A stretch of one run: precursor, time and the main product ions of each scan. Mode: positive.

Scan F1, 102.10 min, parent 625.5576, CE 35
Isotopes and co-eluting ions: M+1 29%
193.2111: 3
204.8655: 3
293.1479: 3
311.3022: 9
327.3578: 3
351.2079: 17
369.2941: 67
370.3572: 21
373.1757: 10
374.3661: 8
391.4376: 3
461.3619: 3
471.8078: 2
551.5606: 100
552.6642: 48
553.3984: 9
559.3323: 7
566.4925: 17
567.3813: 8
568.7651: 25
569.4123: 43
570.3228: 12
577.1272: 5
590.9568: 4
591.6056: 4
594.0994: 3
595.2689: 3
608.5446: 10

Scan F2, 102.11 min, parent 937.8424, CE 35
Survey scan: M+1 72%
373.2704: 3
374.4585: 5
417.0824: 3
418.2070: 5
419.2812: 3
430.3165: 4
432.1077: 3
625.5712: 39
626.5375: 100
627.5125: 54
643.3540: 15
644.3027: 19
645.2313: 16
666.1470: 3
667.0678: 8
668.1328: 4
687.4285: 2
854.7643: 3
864.9252: 16
866.0435: 13
922.0067: 2

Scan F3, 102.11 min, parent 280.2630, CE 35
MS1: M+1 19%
90.9707: 7
94.8832: 37
96.0094: 9
96.9951: 16
106.9902: 8
109.0213: 11
111.0037: 11
118.9567: 12
121.0198: 11
123.0723: 16
133.0842: 14
134.0409: 8
147.0085: 17
154.1127: 28
165.2016: 12
168.0769: 12
179.2296: 9
182.0867: 12
189.2030: 16
205.1994: 10
207.1330: 62
208.1174: 27
224.1742: 100
225.2343: 56
234.2357: 9
239.2896: 10
263.1660: 21
264.2185: 13

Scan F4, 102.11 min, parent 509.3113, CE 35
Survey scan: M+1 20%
396.3602: 100
424.5146: 2
436.2145: 5
491.4822: 3

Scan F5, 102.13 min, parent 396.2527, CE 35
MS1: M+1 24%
135.0209: 29
140.1869: 3
161.0720: 6
173.0438: 7
184.9812: 9
187.1051: 25
189.0398: 4
195.0798: 2
197.2132: 2
201.0829: 4
211.1790: 3
213.0719: 3
215.0829: 4
217.0574: 9
227.0616: 3
229.1898: 3
253.2334: 3
257.2700: 3
265.0963: 2
281.2527: 3
283.1877: 100
293.1534: 7
311.1472: 24
313.2682: 28

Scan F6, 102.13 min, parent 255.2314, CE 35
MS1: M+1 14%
142.9941: 3
157.0077: 5
171.1175: 7
185.0242: 7
199.1402: 5
219.2559: 22
237.1406: 100

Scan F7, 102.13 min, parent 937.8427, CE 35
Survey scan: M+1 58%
333.8384: 2
361.2249: 5
373.2474: 7
374.1250: 5
375.3011: 3
415.1821: 4
417.0551: 6
418.2587: 7
419.2258: 3
430.4239: 4
431.1996: 4
432.4864: 4
625.6949: 55
626.5524: 100
627.5713: 81
643.0087: 8
644.0112: 29
645.1656: 24
653.5509: 2
666.1514: 6
666.7991: 5
864.3698: 5
865.1205: 5
866.0163: 21
921.2615: 3

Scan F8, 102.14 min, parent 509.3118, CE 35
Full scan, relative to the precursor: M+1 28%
396.2955: 100
436.1840: 7
491.2390: 2

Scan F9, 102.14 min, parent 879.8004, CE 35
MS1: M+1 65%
625.5169: 2
861.8837: 100

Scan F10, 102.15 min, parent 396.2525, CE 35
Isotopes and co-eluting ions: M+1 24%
135.0671: 23
149.0806: 5
160.9928: 14
173.0820: 7
175.0345: 3
177.1987: 2
185.1125: 4
187.0609: 18
189.0154: 3
197.0775: 3
201.2118: 4
215.1113: 4
216.9897: 7
239.2257: 4
253.0883: 3
257.1312: 3
281.1065: 2
283.2737: 100
293.1956: 3
311.2678: 24
313.3144: 21

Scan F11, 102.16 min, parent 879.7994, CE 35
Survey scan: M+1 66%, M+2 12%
625.4828: 4
861.8373: 100

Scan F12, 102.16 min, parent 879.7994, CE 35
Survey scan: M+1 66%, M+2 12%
625.6141: 3
861.8705: 63
862.8392: 100

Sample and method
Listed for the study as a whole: food metagenome, blank sample
Mass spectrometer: LTQ-FT (Thermo Fisher Scientific)
Sample: organism: food metagenome; food: Pork sausage Vienna
Title: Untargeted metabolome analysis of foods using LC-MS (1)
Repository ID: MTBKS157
